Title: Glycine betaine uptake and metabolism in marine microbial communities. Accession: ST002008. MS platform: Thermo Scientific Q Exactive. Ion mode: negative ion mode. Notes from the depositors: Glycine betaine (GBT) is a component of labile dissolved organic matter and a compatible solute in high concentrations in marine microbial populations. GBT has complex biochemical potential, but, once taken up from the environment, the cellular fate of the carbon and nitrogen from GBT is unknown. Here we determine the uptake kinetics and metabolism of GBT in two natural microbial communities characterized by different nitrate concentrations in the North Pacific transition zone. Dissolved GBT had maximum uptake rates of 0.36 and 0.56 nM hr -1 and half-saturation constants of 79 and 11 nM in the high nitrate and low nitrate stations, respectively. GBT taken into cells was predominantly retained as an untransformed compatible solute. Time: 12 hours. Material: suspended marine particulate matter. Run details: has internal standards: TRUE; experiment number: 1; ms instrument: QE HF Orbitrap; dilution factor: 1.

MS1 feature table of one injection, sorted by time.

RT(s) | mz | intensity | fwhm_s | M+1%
645 | 133.0508 | 5.3e5 | 8 | -
645 | 134.0349 | 5.2e5 | 7 | -
645 | 187.0615 | 2.4e5 | 10 | -
645 | 155.9459 | 2.1e5 | 13 | -
645 | 173.0824 | 2.0e5 | 9 | -
645 | 233.9240 | 1.4e5 | 14 | -
645 | 77.9684 | 1.2e5 | 7 | -
646 | 120.0555 | 7.2e5 | 11 | -
646 | 105.0446 | 5.5e5 | 8 | -
646 | 123.0552 | 4.6e5 | 10 | -
646 | 107.0432 | 4.4e5 | 9 | -
646 | 175.0613 | 3.9e5 | 13 | -
646 | 186.0778 | 3.4e5 | 8 | -
646 | 189.0772 | 3.3e5 | 15 | -
646 | 310.9019 | 2.5e5 | 12 | -
646 | 96.9836 | 2.4e5 | 16 | -
646 | 172.0620 | 2.4e5 | 10 | -
646 | 194.9393 | 2.3e5 | 15 | -
646 | 173.0458 | 1.8e5 | 23 | -
646 | 116.0242 | 1.7e5 | 9 | -
646 | 213.0726 | 1.7e5 | 21 | -
646 | 286.9120 | 1.5e5 | 7 | -
646 | 191.0932 | 1.4e5 | 6 | -
646 | 174.9613 | 1.1e5 | 7 | -
646 | 135.0553 | 1.1e5 | 6 | -
646 | 141.0004 | 1.1e5 | 5 | -
647 | 95.9789 | 8.5e5 | 23 | -
647 | 134.9595 | 2.7e5 | 20 | -
647 | 138.0186 | 1.3e5 | 10 | -
647 | 125.8988 | 9.4e4 | 7 | -
648 | 144.0557 | 2.3e5 | 15 | -
648 | 210.0779 | 1.8e5 | 9 | -
648 | 63.9994 | 1.6e5 | 6 | -
648 | 196.0620 | 9.3e4 | 6 | -
649 | 116.9273 | 6.9e5 | 119 | -
649 | 96.9762 | 4.7e5 | 19 | -
649 | 102.0548 | 1.7e5 | 57 | -
649 | 89.0231 | 1.6e5 | 19 | -
650 | 162.0664 | 4.0e5 | 8 | -
650 | 114.0184 | 2.2e5 | 42 | -
650 | 227.8133 | 2.2e5 | 16 | -
651 | 122.0317 | 2.1e5 | 15 | -
652 | 60.8695 | 7.3e5 | 22 | -
652 | 101.0595 | 2.8e5 | 47 | -
652 | 92.0493 | 1.6e5 | 55 | -
652 | 195.0506 | 1.4e5 | 12 | -
653 | 171.0666 | 5.5e5 | 5 | -
653 | 118.0400 | 4.9e5 | 4 | -
653 | 163.0615 | 4.8e5 | 4 | -
654 | 61.0172 | 7.5e5 | 10 | -
654 | 93.0333 | 4.1e5 | 124 | -
654 | 227.8092 | 2.2e5 | 13 | -
654 | 100.0392 | 1.3e5 | 35 | -
654 | 135.9440 | 1.1e5 | 11 | -
654 | 199.1696 | 1.0e5 | 15 | -
655 | 129.0909 | 1.6e5 | 7 | -
655 | 214.0812 | 9.8e4 | 7 | -
656 | 61.0024 | 6.1e5 | 13 | -
656 | 61.9982 | 1.9e5 | 6 | -
656 | 141.0003 | 1.1e5 | 10 | -
656 | 112.9844 | 1.1e5 | 5 | -
658 | 210.0589 | 2.0e5 | 55 | -
659 | 138.0186 | 1.6e5 | 59 | -
659 | 137.0346 | 1.5e5 | 14 | -
660 | 145.0509 | 8.0e5 | 7 | -
660 | 131.0353 | 5.4e5 | 6 | -
660 | 118.0399 | 5.3e5 | 4 | -
660 | 130.0399 | 4.9e5 | 6 | -
660 | 177.0773 | 2.5e5 | 35 | -
660 | 93.0082 | 2.3e5 | 5 | -
660 | 121.0395 | 2.2e5 | 9 | -
660 | 190.0729 | 1.8e5 | 9 | -
660 | 80.0105 | 1.8e5 | 76 | -
660 | 103.9977 | 1.2e5 | 14 | -
660 | 162.9592 | 1.1e5 | 13 | -
661 | 337.9060 | 6.5e5 | 155 | -
661 | 171.1382 | 2.1e5 | 29 | -
662 | 61.0166 | 9.3e5 | 8 | -
662 | 90.9701 | 9.0e5 | 91 | -
662 | 163.0615 | 7.9e5 | 6 | -
662 | 136.0505 | 7.1e5 | 7 | -
662 | 108.0190 | 4.1e5 | 7 | -
662 | 149.0458 | 2.7e5 | 8 | -
662 | 202.0728 | 2.5e5 | 8 | -
662 | 173.0823 | 2.4e5 | 15 | -
662 | 61.0094 | 1.4e5 | 15 | -
663 | 61.0269 | 3.7e5 | 18 | -
663 | 246.9297 | 1.7e5 | 15 | -
664 | 156.9424 | 2.2e5 | 43 | -
664 | 293.1758 | 1.4e5 | 10 | -
665 | 105.9346 | 1.0e5 | 11 | -
665 | 101.0232 | 2.2e5 | 7 | -
667 | 121.0507 | 8.1e5 | 4 | -
667 | 120.0555 | 8.1e5 | 4 | -
667 | 130.0399 | 7.8e5 | 4 | -
667 | 131.0352 | 7.4e5 | 4 | -
667 | 157.0510 | 7.0e5 | 5 | -
667 | 171.0666 | 7.0e5 | 4 | -
667 | 159.0667 | 5.5e5 | 4 | -
667 | 118.0399 | 5.4e5 | 4 | -
667 | 186.0778 | 5.2e5 | 4 | -
667 | 134.0349 | 4.5e5 | 12 | -
667 | 133.0508 | 4.5e5 | 4 | -
667 | 146.0713 | 3.4e5 | 13 | -
667 | 132.9832 | 1.9e5 | 37 | -
668 | 155.0583 | 7.6e5 | 21 | -
668 | 91.0580 | 4.1e5 | 12 | -
668 | 227.8120 | 2.0e5 | 33 | -
669 | 61.0015 | 9.4e5 | 4 | -
669 | 162.9591 | 1.4e5 | 10 | -
670 | 60.8695 | 7.1e5 | 15 | -
670 | 88.0391 | 1.8e5 | 12 | -
670 | 92.0493 | 1.7e5 | 47 | -
672 | 120.0555 | 7.1e5 | 4 | -
672 | 175.0615 | 4.2e5 | 4 | -
672 | 134.0713 | 2.1e5 | 14 | -
672 | 100.0392 | 1.2e5 | 12 | -
672 | 181.0134 | 1.1e5 | 9 | -
672 | 154.0611 | 9.6e4 | 11 | -
672 | 85.0283 | 9.4e4 | 5 | -
673 | 105.0446 | 5.2e5 | 6 | -
673 | 191.0560 | 1.3e5 | 19 | -
673 | 101.0344 | 1.0e5 | 10 | -
676 | 96.9588 | 1.7e5 | 25 | -
677 | 560.8754 | 1.2e5 | 11 | -
677 | 103.9977 | 1.2e5 | 19 | -
678 | 163.0616 | 9.6e5 | 5 | -
678 | 92.0242 | 6.6e5 | 6 | -
678 | 136.0505 | 6.5e5 | 7 | -
678 | 82.0398 | 6.0e5 | 6 | -
678 | 312.1301 | 3.7e5 | 13 | -
678 | 93.0082 | 2.2e5 | 7 | -
678 | 116.9333 | 1.5e5 | 41 | -
679 | 280.1039 | 2.1e5 | 11 | -
679 | 61.0094 | 1.8e5 | 16 | -
679 | 88.0027 | 1.2e5 | 11 | -
680 | 117.0181 | 1.5e5 | 9 | -
680 | 177.0775 | 3.6e5 | 7 | -
680 | 202.0729 | 2.7e5 | 8 | -
680 | 210.0781 | 2.4e5 | 24 | -
680 | 201.0776 | 1.7e5 | 7 | -
681 | 61.0016 | 8.2e5 | 4 | -
682 | 145.0608 | 5.4e5 | 15 | -
682 | 114.9350 | 2.7e5 | 4 | -
682 | 243.0988 | 2.3e5 | 16 | -
682 | 115.0389 | 1.8e5 | 27 | -
682 | 293.1756 | 1.2e5 | 4 | -
682 | 238.9483 | 1.1e5 | 19 | -
682 | 199.1697 | 8.8e4 | 7 | -
683 | 331.1149 | 3.9e5 | 10 | -
683 | 214.0800 | 1.9e5 | 65 | -
683 | 63.9994 | 1.9e5 | 8 | -
683 | 165.0774 | 9.4e4 | 7 | -
684 | 100.0028 | 1.2e5 | 6 | -
685 | 60.9801 | 2.4e5 | 16 | -
685 | 287.1252 | 1.5e5 | 5 | -
686 | 88.0027 | 1.1e5 | 4 | -
688 | 87.0439 | 5.0e5 | 119 | -
688 | 116.9333 | 9.8e4 | 11 | -
689 | 122.0348 | 5.5e5 | 4 | -
689 | 187.0618 | 3.1e5 | 18 | -
689 | 60.9779 | 1.7e5 | 13 | -
689 | 188.0569 | 1.5e5 | 16 | -
689 | 222.9145 | 1.4e5 | 46 | -
689 | 129.0910 | 1.4e5 | 23 | -
690 | 246.9297 | 1.7e5 | 29 | -
691 | 101.0344 | 1.4e5 | 24 | -
692 | 120.0555 | 7.3e5 | 6 | -
692 | 90.0085 | 4.9e5 | 13 | -
692 | 227.8093 | 2.3e5 | 32 | -
692 | 172.9760 | 1.4e5 | 19 | -
692 | 85.0282 | 1.2e5 | 12 | -
693 | 93.0082 | 4.7e5 | 10 | -
693 | 293.1755 | 1.3e5 | 10 | -
695 | 318.0959 | 6.4e5 | 13 | -
695 | 256.0954 | 2.2e5 | 9 | -
695 | 133.0590 | 1.5e5 | 6 | -
695 | 164.0343 | 1.2e5 | 6 | -
696 | 60.8695 | 8.0e5 | 8 | -
696 | 148.9609 | 2.0e5 | 26 | -
697 | 171.0055 | 6.8e5 | 11 | -
697 | 80.9155 | 1.2e5 | 14 | -
698 | 148.0506 | 1.0e6 | 9 | -
698 | 66.0085 | 9.9e5 | 12 | -
698 | 82.0398 | 9.6e5 | 4 | -
698 | 121.0508 | 9.4e5 | 6 | -
698 | 131.0353 | 9.4e5 | 12 | -
698 | 171.0667 | 9.3e5 | 10 | -
698 | 122.0348 | 9.1e5 | 4 | -
698 | 123.0552 | 8.6e5 | 4 | -
698 | 157.0510 | 8.4e5 | 8 | -
698 | 186.0778 | 8.3e5 | 4 | -
698 | 130.0399 | 7.8e5 | 7 | -
698 | 81.0445 | 7.8e5 | 4 | -
698 | 134.0349 | 7.7e5 | 11 | -
698 | 150.0662 | 7.0e5 | 7 | -
698 | 95.0238 | 6.9e5 | 6 | -
698 | 124.0505 | 6.9e5 | 7 | -
698 | 175.0616 | 6.8e5 | 4 | -
698 | 159.0666 | 6.8e5 | 4 | -
